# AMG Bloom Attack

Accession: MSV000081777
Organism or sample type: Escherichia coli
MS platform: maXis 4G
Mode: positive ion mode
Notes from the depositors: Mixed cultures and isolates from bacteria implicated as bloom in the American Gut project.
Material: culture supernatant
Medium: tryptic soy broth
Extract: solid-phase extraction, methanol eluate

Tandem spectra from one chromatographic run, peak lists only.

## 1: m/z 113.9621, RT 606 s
74.9333 [4]
90.9456 [100]
99.0056 [9]
100.9409 [34]
108.0110 [4]
108.9565 [30]
113.9622 [84]

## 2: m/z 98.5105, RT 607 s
77.9942 [6]
86.0039 [7]
87.0022 [87]
96.0079 [100]

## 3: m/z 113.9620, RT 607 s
90.9461 [100]
99.0055 [5]
100.9412 [24]
108.0088 [5]
108.9567 [13]
113.9624 [59]

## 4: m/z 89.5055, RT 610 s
77.9954 [6]
86.0046 [6]
87.0026 [100]

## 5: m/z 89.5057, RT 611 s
77.9965 [5]
86.0042 [6]
87.0024 [100]

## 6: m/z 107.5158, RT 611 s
86.0037 [78]
87.0029 [100]
90.9460 [12]
94.9965 [14]
95.0111 [45]
96.0074 [34]
104.0165 [5]
105.0136 [14]

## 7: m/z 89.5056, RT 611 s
86.0053 [6]
87.0023 [100]

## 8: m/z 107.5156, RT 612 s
77.9953 [7]
84.0148 [9]
86.0043 [87]
87.0039 [100]
88.9313 [12]
88.9503 [10]
95.0107 [77]
95.0340 [13]
96.0070 [95]
104.0141 [10]

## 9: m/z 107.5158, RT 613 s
86.0052 [100]
87.0034 [55]
89.9391 [4]
93.0204 [8]
95.0097 [14]
96.0091 [14]
97.9485 [5]
99.9473 [4]
104.0137 [36]
106.0097 [6]

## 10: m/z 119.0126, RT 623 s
74.9334 [97]
76.9314 [66]
89.9608 [49]
94.9329 [74]
96.0090 [100]
97.0067 [83]
97.9886 [71]
104.9369 [69]
113.9413 [57]
113.9613 [97]

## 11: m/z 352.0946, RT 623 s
125.0742 [17]
129.9829 [15]
131.9725 [17]
141.9920 [16]
194.0331 [15]
223.0225 [13]
269.0614 [17]
285.0826 [27]
311.0682 [21]
329.0790 [100]

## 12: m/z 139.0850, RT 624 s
99.9483 [18]
109.0728 [9]
113.9638 [10]
120.0104 [8]
121.0263 [11]
121.0755 [33]
125.9595 [10]
128.9697 [12]
131.9693 [12]
139.0849 [100]

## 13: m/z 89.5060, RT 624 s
77.9980 [9]
86.0065 [6]
87.0023 [100]

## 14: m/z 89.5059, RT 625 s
77.9986 [11]
86.0033 [8]
87.0029 [100]

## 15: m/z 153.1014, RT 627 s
107.0413 [15]
112.9578 [14]
113.9617 [41]
120.0650 [11]
122.0856 [13]
123.0935 [21]
131.9693 [25]
135.0876 [47]
149.9898 [12]
153.0985 [100]

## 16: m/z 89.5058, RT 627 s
77.9971 [9]
86.0078 [5]
87.0027 [100]
87.0825 [4]

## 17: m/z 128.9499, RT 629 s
86.9632 [9]
90.9476 [7]
94.0068 [11]
104.9614 [12]
105.9265 [10]
107.9518 [14]
108.0062 [9]
128.9485 [100]

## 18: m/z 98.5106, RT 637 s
86.0058 [7]
87.0024 [100]
88.0009 [7]
95.0118 [4]
96.0079 [68]
97.0101 [9]

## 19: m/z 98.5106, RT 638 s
74.9969 [8]
77.9967 [10]
82.9949 [8]
87.0020 [79]
91.9503 [6]
96.0074 [100]
97.0076 [7]

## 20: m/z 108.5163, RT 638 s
77.9945 [11]
82.0563 [4]
86.0068 [22]
87.0022 [100]
88.9287 [6]
89.9384 [7]
96.0078 [43]
96.0488 [9]
104.0180 [9]
105.0133 [9]

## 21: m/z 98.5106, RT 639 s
77.9987 [12]
86.0036 [7]
86.9209 [8]
87.0039 [45]
88.0232 [6]
89.9669 [6]
95.0117 [7]
96.0085 [100]

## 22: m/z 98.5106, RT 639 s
76.9967 [8]
77.9980 [15]
86.9045 [10]
87.0019 [100]
96.0078 [83]

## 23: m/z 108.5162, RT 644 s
77.9966 [5]
85.0201 [19]
86.0054 [12]
87.0017 [48]
88.0238 [8]
95.0090 [22]
96.0087 [100]
99.9469 [21]
105.0134 [23]

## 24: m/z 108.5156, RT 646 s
87.0021 [100]
90.9451 [8]
96.0068 [75]
98.0099 [8]
98.9420 [11]
105.0120 [10]

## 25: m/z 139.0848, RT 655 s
96.0685 [13]
98.0543 [8]
108.0608 [14]
109.0741 [10]
111.0570 [12]
114.9479 [6]
121.0763 [61]
123.9851 [10]
135.9544 [9]
139.0842 [100]

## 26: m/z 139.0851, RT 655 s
96.0658 [2]
103.9326 [2]
109.0727 [15]
116.0040 [2]
119.9491 [3]
121.0741 [33]
127.9589 [5]
136.9722 [4]
139.0846 [100]

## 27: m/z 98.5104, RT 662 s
86.0048 [11]
87.0044 [46]
90.9445 [11]
95.9880 [12]
96.0082 [100]
97.0031 [11]

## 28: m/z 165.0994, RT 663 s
84.9631 [100]
105.9306 [42]
113.9588 [33]
118.9392 [29]
138.0847 [34]
139.1207 [29]
141.9521 [50]
146.0248 [28]
146.9397 [29]
153.9504 [34]

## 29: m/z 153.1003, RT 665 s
94.9258 [15]
99.0538 [14]
106.9624 [9]
107.0606 [12]
110.0820 [24]
123.0956 [50]
128.9712 [9]
134.9338 [9]
135.0907 [29]
153.1016 [100]

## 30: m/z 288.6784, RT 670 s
83.0589 [6]
86.0955 [27]
110.0694 [100]
116.0682 [58]
149.9642 [6]
178.1321 [24]
223.1526 [55]
247.0128 [6]
251.1474 [50]
252.1492 [8]

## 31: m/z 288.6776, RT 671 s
86.0935 [26]
110.0695 [100]
116.0688 [79]
117.0684 [5]
178.1329 [14]
223.1525 [26]
251.1492 [57]
252.1503 [9]

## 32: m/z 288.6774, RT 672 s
83.0565 [7]
86.0945 [21]
110.0691 [100]
116.0692 [77]
178.1304 [16]
179.1317 [4]
223.1538 [36]
234.1217 [4]
251.1503 [51]
252.1408 [6]

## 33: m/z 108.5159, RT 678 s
85.0058 [10]
86.0040 [14]
86.9579 [6]
87.0013 [100]
96.0089 [75]
97.0089 [11]
99.9422 [4]
100.0105 [12]

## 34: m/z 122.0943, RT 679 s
79.0527 [5]
90.9462 [12]
98.9383 [5]
99.9444 [6]
105.0399 [7]
105.0674 [100]
113.9673 [8]
114.9702 [5]
117.9560 [4]
122.0956 [10]

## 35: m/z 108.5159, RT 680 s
86.9283 [12]
87.0024 [100]
88.0019 [7]
95.9446 [8]
96.0074 [80]
96.0405 [8]
98.0042 [6]
105.0156 [19]

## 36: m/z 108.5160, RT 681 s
87.0023 [99]
96.0084 [100]
97.2541 [10]
97.5131 [21]
98.5093 [67]

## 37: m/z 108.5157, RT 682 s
77.9975 [13]
86.0053 [9]
87.0022 [100]
94.0116 [7]
95.0105 [14]
96.0078 [39]
96.0283 [10]
98.0119 [5]
99.0090 [13]
100.9412 [5]

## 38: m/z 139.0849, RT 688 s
96.0664 [6]
96.9408 [5]
99.9509 [8]
110.0712 [3]
116.9694 [10]
121.0723 [31]
123.0816 [6]
139.0845 [100]

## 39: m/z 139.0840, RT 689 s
80.0486 [10]
94.0664 [7]
109.0775 [12]
111.0880 [11]
116.9728 [6]
118.9421 [14]
121.0505 [5]
121.0742 [16]
128.9508 [7]
139.0847 [100]

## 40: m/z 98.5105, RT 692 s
77.9986 [7]
87.0004 [100]
88.0005 [11]
94.9708 [5]
95.0119 [10]
95.9448 [5]
96.0057 [48]
97.0038 [12]

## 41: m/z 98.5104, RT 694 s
74.9319 [8]
77.9985 [8]
87.0021 [57]
87.0561 [5]
95.0069 [15]
96.0067 [100]
97.0073 [18]

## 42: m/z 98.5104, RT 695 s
78.9945 [11]
86.0063 [31]
87.0019 [100]
88.0036 [20]
95.0086 [11]
96.0079 [90]
97.0049 [10]

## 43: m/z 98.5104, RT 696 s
77.9979 [7]
82.9948 [8]
87.0018 [100]
88.0078 [7]
90.9492 [7]
95.0108 [8]
96.0066 [54]
97.0071 [7]

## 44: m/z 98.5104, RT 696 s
77.9983 [8]
82.9972 [15]
87.0020 [100]
88.0071 [11]
92.9467 [8]
96.0068 [66]
97.0068 [30]

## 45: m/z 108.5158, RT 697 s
82.9926 [7]
87.0029 [100]
95.0090 [8]
96.0072 [36]
105.0130 [9]

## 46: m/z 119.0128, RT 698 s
76.9326 [70]
87.0027 [47]
90.9454 [55]
94.9426 [100]
96.0062 [23]
100.0755 [80]
104.9358 [43]
112.9505 [38]
114.9644 [45]

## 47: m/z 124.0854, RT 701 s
84.9559 [10]
89.9387 [9]
106.0709 [9]
113.9603 [14]
115.9566 [7]
124.0865 [100]

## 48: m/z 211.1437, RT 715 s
86.0936 [12]
98.0601 [6]
114.0879 [8]
138.0543 [3]
138.1221 [5]
141.9870 [8]
147.9871 [5]
183.1547 [15]
211.1410 [100]

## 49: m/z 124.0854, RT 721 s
84.0444 [4]
102.9569 [6]
124.0851 [100]

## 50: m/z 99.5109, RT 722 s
74.9298 [5]
87.0034 [4]
88.0030 [16]
89.9480 [5]
96.9767 [6]
97.0084 [100]
98.0071 [5]

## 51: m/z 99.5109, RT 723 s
74.9391 [18]
88.0035 [62]
89.0018 [9]
97.0083 [100]
98.0077 [11]

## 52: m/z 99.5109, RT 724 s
74.9336 [5]
83.9948 [6]
87.0020 [6]
88.0030 [23]
92.9467 [6]
96.9796 [8]
97.0082 [100]
98.0063 [6]

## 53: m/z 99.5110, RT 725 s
74.9403 [10]
87.9892 [7]
88.0026 [15]
92.9484 [6]
97.0089 [100]
98.0056 [7]

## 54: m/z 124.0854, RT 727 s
74.9359 [4]
79.0480 [4]
83.0625 [4]
84.9432 [3]
101.9477 [3]
102.9585 [6]
106.0708 [4]
115.9613 [22]
116.9549 [4]
124.0851 [100]

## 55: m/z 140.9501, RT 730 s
98.0593 [9]
113.1032 [8]
114.9743 [11]
117.9526 [10]
118.9651 [12]
124.9600 [10]
126.9638 [12]
140.9490 [100]

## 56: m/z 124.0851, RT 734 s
83.0585 [9]
92.9447 [6]
102.9688 [9]
113.9649 [17]
124.0845 [100]

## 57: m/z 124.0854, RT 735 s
84.9582 [4]
100.9392 [5]
102.9700 [4]
106.0706 [10]
113.9623 [8]
124.0851 [100]

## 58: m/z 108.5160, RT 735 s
77.9965 [21]
85.0027 [11]
86.0035 [9]
87.0019 [94]
94.0101 [6]
96.0084 [100]
97.0065 [14]
105.0134 [20]

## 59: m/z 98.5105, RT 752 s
77.9973 [5]
86.0049 [6]
87.0026 [92]
89.0012 [7]
95.0088 [6]
96.0084 [100]
96.0739 [6]

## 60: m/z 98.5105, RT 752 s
78.0021 [6]
86.0018 [5]
87.0023 [100]
87.0993 [6]
95.0123 [8]
96.0076 [63]

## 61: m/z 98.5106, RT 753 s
77.9991 [4]
86.0009 [9]
87.0030 [68]
95.0111 [6]
96.0083 [100]
97.0075 [5]

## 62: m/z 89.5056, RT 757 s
77.9969 [7]
87.0022 [100]

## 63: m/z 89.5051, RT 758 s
86.0040 [6]
86.9414 [5]
87.0022 [100]

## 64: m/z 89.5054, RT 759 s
77.9962 [13]
86.0060 [5]
87.0014 [100]

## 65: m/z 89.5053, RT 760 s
86.0052 [4]
87.0022 [100]

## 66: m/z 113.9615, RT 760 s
90.9456 [100]
100.9405 [19]
108.9560 [21]
113.9608 [86]

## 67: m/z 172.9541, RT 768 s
90.8999 [22]
119.9495 [18]
122.0164 [23]
131.9238 [55]
143.9969 [18]
148.9747 [25]
149.9398 [100]
150.0114 [80]
151.9340 [22]
172.9554 [21]

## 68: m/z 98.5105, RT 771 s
76.9985 [18]
78.0014 [9]
86.0007 [10]
87.0023 [86]
90.9463 [9]
95.0090 [18]
96.0071 [100]

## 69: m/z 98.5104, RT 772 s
78.0009 [11]
86.0062 [14]
86.9345 [4]
86.9627 [10]
87.0025 [100]
88.0044 [10]
90.9459 [9]
96.0062 [94]

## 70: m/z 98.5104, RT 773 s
77.9990 [14]
87.0020 [54]
90.9503 [5]
96.0081 [100]

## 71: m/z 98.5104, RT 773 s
76.9997 [9]
77.9989 [11]
87.0017 [99]
88.0186 [11]
90.9469 [8]
95.0069 [11]
95.0269 [10]
96.0078 [100]
96.8898 [9]

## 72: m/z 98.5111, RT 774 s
87.0029 [100]
90.9329 [9]
96.0074 [73]
97.0090 [13]

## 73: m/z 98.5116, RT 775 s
77.9979 [24]
86.0054 [12]
87.0035 [100]
96.0089 [91]

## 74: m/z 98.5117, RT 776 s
87.0046 [100]
87.5086 [23]
95.0139 [9]
96.0077 [61]
98.5144 [29]

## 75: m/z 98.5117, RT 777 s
77.9978 [4]
86.0056 [12]
87.0035 [100]
90.9474 [8]
96.0102 [60]
97.0089 [13]

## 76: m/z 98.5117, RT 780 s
77.9930 [8]
87.0035 [100]
87.0613 [7]
90.9509 [5]
96.0081 [18]
